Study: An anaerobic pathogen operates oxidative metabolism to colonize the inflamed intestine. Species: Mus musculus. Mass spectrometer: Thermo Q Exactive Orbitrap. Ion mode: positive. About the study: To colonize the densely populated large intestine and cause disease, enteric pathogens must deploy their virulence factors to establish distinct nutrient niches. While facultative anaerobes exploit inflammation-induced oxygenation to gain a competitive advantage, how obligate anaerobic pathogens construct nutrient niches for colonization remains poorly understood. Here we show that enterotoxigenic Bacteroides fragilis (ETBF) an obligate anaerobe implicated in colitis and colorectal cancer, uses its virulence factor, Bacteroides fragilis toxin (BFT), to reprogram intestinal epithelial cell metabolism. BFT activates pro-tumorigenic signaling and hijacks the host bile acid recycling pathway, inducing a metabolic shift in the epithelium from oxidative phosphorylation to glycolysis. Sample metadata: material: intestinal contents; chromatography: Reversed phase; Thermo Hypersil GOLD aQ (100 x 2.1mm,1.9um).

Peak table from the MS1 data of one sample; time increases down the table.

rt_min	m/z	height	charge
27.70	118.0861	2.9e6	-
27.72	141.9587	1.4e6	-
27.72	113.9636	1.3e6	-
27.72	158.9614	9.7e5	-
27.73	98.5122	1.5e6	-
27.73	118.0861	3.0e6	-
27.73	158.9614	8.4e5	-
27.74	98.5122	1.6e6	-
27.74	106.0863	8.1e5	-
27.74	141.9586	1.2e6	-
27.75	158.9614	8.8e5	-
27.77	106.0863	8.0e5	-
27.78	118.0861	2.9e6	-
27.79	113.9636	1.2e6	-
27.80	118.0861	2.9e6	-
27.80	106.0863	8.1e5	-
27.80	98.5122	1.5e6	-
27.80	113.9637	1.1e6	-
27.81	98.5122	1.5e6	-
27.83	118.0861	2.9e6	-
27.84	106.0863	7.7e5	-
27.86	141.9587	1.3e6	-
27.87	118.0861	3.0e6	-
27.88	98.5122	1.6e6	-
27.88	85.0846	9.9e5	-
27.88	106.0863	8.5e5	-
27.88	113.9636	1.2e6	-
27.90	158.9614	8.0e5	-
27.91	98.5122	1.6e6	-
27.91	134.0812	7.5e5	-
27.93	118.0861	2.9e6	-
27.93	158.9614	7.9e5	-
27.94	118.0861	3.1e6	-
27.94	98.5122	1.6e6	-
27.94	113.9636	1.2e6	-
27.94	158.9614	7.9e5	-
27.98	118.0861	3.0e6	-
27.98	113.9636	1.2e6	-
27.98	182.9852	1.0e6	-
27.99	118.0862	3.0e6	-
